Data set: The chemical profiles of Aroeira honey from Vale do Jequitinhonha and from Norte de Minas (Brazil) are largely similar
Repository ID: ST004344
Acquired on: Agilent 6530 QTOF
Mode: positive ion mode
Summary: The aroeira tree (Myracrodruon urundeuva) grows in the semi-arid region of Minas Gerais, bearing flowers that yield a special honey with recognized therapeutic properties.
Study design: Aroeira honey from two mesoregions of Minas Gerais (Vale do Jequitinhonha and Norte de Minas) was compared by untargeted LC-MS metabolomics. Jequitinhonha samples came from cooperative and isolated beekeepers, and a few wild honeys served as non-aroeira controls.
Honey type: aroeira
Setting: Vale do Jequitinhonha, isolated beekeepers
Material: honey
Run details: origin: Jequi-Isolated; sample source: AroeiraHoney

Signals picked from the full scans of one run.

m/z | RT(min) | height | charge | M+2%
386.083 | 6.56 | 1.2e3 | - | -
297.097 | 6.56 | 1.1e3 | - | -
127.039 | 6.57 | 4.1e3 | - | -
464.063 | 6.57 | 2.7e3 | - | -
418.035 | 6.57 | 2.4e3 | - | -
109.028 | 6.57 | 1.9e3 | - | -
420.034 | 6.57 | 1.2e3 | - | -
202.087 | 6.57 | 1.1e3 | - | -
333.149 | 6.57 | 1.1e3 | - | -
145.050 | 6.57 | 1.1e3 | - | -
146.095 | 6.57 | 1.1e3 | - | -
280.119 | 6.58 | 2.4e3 | - | -
143.058 | 6.58 | 2.0e3 | - | -
298.129 | 6.58 | 1.8e3 | - | -
222.113 | 6.58 | 1.5e3 | - | -
260.083 | 6.58 | 1.1e3 | - | -
162.090 | 6.59 | 4.3e3 | - | -
501.158 | 6.59 | 3.6e3 | 1 | -
204.102 | 6.59 | 1.3e3 | - | -
677.240 | 6.59 | 1.2e3 | - | -
382.058 | 6.60 | 2.3e3 | - | -
163.124 | 6.60 | 1.7e3 | - | -
366.151 | 6.60 | 1.6e3 | - | -
855.269 | 6.60 | 1.5e3 | - | -
314.102 | 6.60 | 1.4e3 | - | -
710.196 | 6.60 | 1.3e3 | - | -
699.232 | 6.60 | 3.4e3 | 1 | -
694.221 | 6.60 | 2.3e3 | 1 | -
268.118 | 6.60 | 1.8e3 | - | -
549.176 | 6.60 | 1.6e3 | - | -
405.171 | 6.60 | 1.5e3 | - | -
106.048 | 6.60 | 1.5e3 | - | -
230.079 | 6.60 | 1.3e3 | - | -
292.027 | 6.60 | 1.3e3 | - | -
205.034 | 6.60 | 1.2e3 | - | -
120.707 | 6.60 | 1.2e3 | - | -
353.133 | 6.61 | 3.1e3 | - | -
529.150 | 6.61 | 2.8e3 | 1 | -
515.187 | 6.61 | 1.8e3 | - | -
250.038 | 6.61 | 1.7e3 | - | -
